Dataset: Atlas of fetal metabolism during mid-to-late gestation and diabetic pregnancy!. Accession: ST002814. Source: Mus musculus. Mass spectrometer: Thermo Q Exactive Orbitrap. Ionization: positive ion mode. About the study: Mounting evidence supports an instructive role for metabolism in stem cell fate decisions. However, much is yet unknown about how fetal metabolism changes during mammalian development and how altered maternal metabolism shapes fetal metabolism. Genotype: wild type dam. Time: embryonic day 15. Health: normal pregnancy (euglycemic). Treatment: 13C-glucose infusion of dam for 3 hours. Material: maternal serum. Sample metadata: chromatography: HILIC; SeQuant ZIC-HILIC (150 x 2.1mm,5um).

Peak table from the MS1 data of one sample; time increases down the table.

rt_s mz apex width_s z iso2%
1397 256.226 5.2e3 34 - -
1397 89.071 5.1e3 20 - -
1400 212.116 1.1e4 24 - -
1400 482.403 5.7e3 27 - -
1403 310.236 6.9e3 34 - -
1407 382.199 1.2e4 51 - -
1407 308.090 1.1e4 57 - -
1407 246.196 5.5e3 24 - -
1407 150.076 4.6e3 52 - -
1410 219.149 7.5e3 83 - -
1410 214.216 5.3e3 27 - -
1410 390.963 5.2e3 102 - -
1410 388.341 4.9e3 80 - -
1414 212.090 8.1e4 21 - -
1414 296.257 2.4e4 54 - -
1414 284.285 4.8e3 152 - -
1414 287.221 4.6e3 152 - -
1417 195.185 7.0e3 17 - -
1417 181.169 6.8e3 14 - -
1417 614.569 5.7e3 66 - -
1417 230.117 5.6e3 28 - -
1420 184.169 1.2e4 79 - -
1420 168.138 7.7e3 178 - -
1420 195.113 5.6e3 25 - -
1420 270.314 5.4e3 29 - -
1420 170.154 5.2e3 14 - -
1424 122.060 3.6e4 82 - -
1424 214.252 1.3e4 73 - -
1424 124.039 3.8e3 39 - -
1428 298.346 4.3e3 18 - -
1431 242.283 1.5e4 70 - -
1435 194.997 4.9e3 110 - -
1438 347.016 6.9e3 68 - -
1445 147.076 1.2e4 156 - -
1445 178.986 8.3e3 227 - -
1445 145.985 4.0e3 60 - -
1445 180.981 3.9e3 43 - -
1449 874.782 1.3e4 107 1 -
1449 346.019 1.1e4 93 - -
1453 171.088 5.2e3 53 - -
